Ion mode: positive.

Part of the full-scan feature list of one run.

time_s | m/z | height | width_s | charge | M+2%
52 | 95.050 | 5.0e4 | 4 | 1 | -
52 | 204.064 | 1.6e4 | 3 | - | -
52 | 118.065 | 1.5e4 | 4 | - | -
52 | 121.065 | 1.2e4 | 4 | 1 | -
52 | 266.033 | 4.0e4 | 4 | - | -
52 | 401.100 | 1.2e4 | 3 | 1 | -
52 | 317.999 | 9.7e3 | 4 | - | -
53 | 327.030 | 5.8e3 | 5 | - | -
54 | 324.077 | 5.9e3 | 3 | 1 | -
55 | 189.007 | 4.9e4 | 3 | 1 | 2
55 | 344.057 | 9.7e3 | 5 | - | -
55 | 360.022 | 8.1e3 | 5 | - | -
55 | 240.975 | 6.8e3 | 3 | - | -
55 | 247.048 | 1.7e4 | 3 | - | -
55 | 173.029 | 1.2e4 | 4 | 1 | -
55 | 322.076 | 1.0e4 | 5 | - | -
55 | 203.029 | 8.4e3 | 3 | - | -
55 | 240.972 | 7.2e3 | 3 | - | -
55 | 331.000 | 6.1e3 | 3 | - | -
55 | 132.102 | 3.3e4 | 3 | - | -
55 | 86.097 | 3.0e4 | 3 | 1 | -
55 | 216.053 | 2.0e4 | 3 | 1 | -
55 | 272.960 | 7.4e3 | 2 | - | -
55 | 202.038 | 6.3e3 | 4 | - | -
55 | 180.516 | 6.0e3 | 5 | - | -
58 | 233.112 | 2.1e4 | 2 | - | -
58 | 215.092 | 8.4e3 | 77 | - | -
58 | 273.955 | 7.4e3 | 4 | - | -
58 | 176.038 | 4.0e4 | 3 | 1 | -
58 | 279.092 | 7.3e3 | 42 | - | -
60 | 200.076 | 9.0e3 | 4 | - | -
60 | 216.056 | 7.7e4 | 3 | 1 | -
60 | 86.098 | 5.3e4 | 3 | 1 | -
60 | 432.236 | 3.1e4 | 3 | 1 | 4
60 | 301.143 | 3.0e4 | 3 | 1 | -
60 | 347.149 | 2.3e4 | 3 | 1 | 4
60 | 319.153 | 1.9e4 | 3 | - | -
60 | 399.113 | 1.4e4 | 3 | - | -
60 | 364.140 | 8.7e3 | 3 | 1 | -
60 | 454.216 | 6.6e3 | 3 | 1 | -
60 | 470.186 | 1.6e4 | 3 | 1 | -
60 | 234.065 | 1.1e4 | 3 | - | -
60 | 300.005 | 8.0e3 | 5 | - | -
61 | 268.020 | 6.2e3 | 4 | - | -
61 | 275.090 | 6.6e3 | 4 | - | -
61 | 241.981 | 3.9e4 | 2 | - | -
61 | 316.055 | 3.5e4 | 2 | - | -
61 | 141.000 | 2.5e4 | 1 | - | -
61 | 88.952 | 2.5e4 | 1 | - | -
61 | 198.940 | 1.8e4 | 1 | - | -
61 | 77.038 | 1.7e4 | 2 | - | -
61 | 194.153 | 1.3e4 | 10 | - | -
61 | 91.054 | 1.1e4 | 1 | - | -
61 | 88.021 | 1.1e4 | 1 | - | -
61 | 280.098 | 9.8e3 | 1 | - | -
61 | 231.909 | 9.2e3 | 7 | - | -
63 | 267.056 | 6.1e3 | 4 | - | -
64 | 236.070 | 2.4e4 | 4 | - | -
69 | 141.959 | 2.8e4 | 76 | - | -
70 | 276.143 | 5.9e3 | 5 | - | -
71 | 236.073 | 2.6e4 | 2 | - | -
71 | 255.942 | 7.3e3 | 6 | - | -
73 | 154.990 | 6.1e3 | 132 | - | -
73 | 130.967 | 1.4e4 | 77 | - | -
73 | 158.961 | 7.4e3 | 25 | - | -
75 | 268.103 | 7.8e4 | 4 | 1 | -
75 | 136.062 | 2.8e4 | 5 | - | -
75 | 290.085 | 1.4e4 | 5 | 1 | -
76 | 159.969 | 1.1e4 | 53 | - | -
77 | 348.069 | 1.5e4 | 5 | 1 | -
78 | 110.009 | 2.9e4 | 71 | - | -
78 | 257.979 | 6.1e3 | 8 | - | -
78 | 218.148 | 1.4e4 | 6 | - | -
79 | 255.942 | 7.3e3 | 4 | - | -
82 | 185.117 | 6.2e3 | 2 | - | -
82 | 185.114 | 5.9e3 | 11 | - | -
82 | 236.070 | 3.0e4 | 42 | - | -
83 | 255.945 | 7.6e3 | 2 | 1 | -
87 | 322.054 | 1.1e4 | 8 | - | -
87 | 306.081 | 3.6e4 | 6 | - | -
88 | 153.058 | 8.7e3 | 6 | - | -
88 | 135.030 | 8.5e3 | 5 | - | -
88 | 284.099 | 2.6e4 | 5 | 1 | -
88 | 574.161 | 1.8e4 | 4 | 1 | -
89 | 353.041 | 2.9e4 | 6 | 1 | -
89 | 220.999 | 2.0e4 | 6 | - | -
89 | 371.050 | 1.1e4 | 6 | 1 | -
89 | 119.035 | 8.3e3 | 6 | - | -
89 | 229.155 | 8.2e3 | 3 | 1 | -
89 | 269.086 | 5.8e3 | 4 | 1 | -
89 | 159.027 | 1.5e4 | 8 | - | -
89 | 193.003 | 6.3e3 | 6 | - | -
91 | 241.981 | 3.5e4 | 1 | - | -
91 | 88.952 | 2.8e4 | 1 | - | -
91 | 77.038 | 1.7e4 | 2 | - | -
91 | 285.103 | 1.4e4 | 2 | - | -
91 | 198.939 | 1.3e4 | 2 | - | -
91 | 163.028 | 1.3e4 | 2 | - | -
91 | 188.920 | 1.2e4 | 2 | - | -
91 | 100.112 | 1.1e4 | 2 | - | -
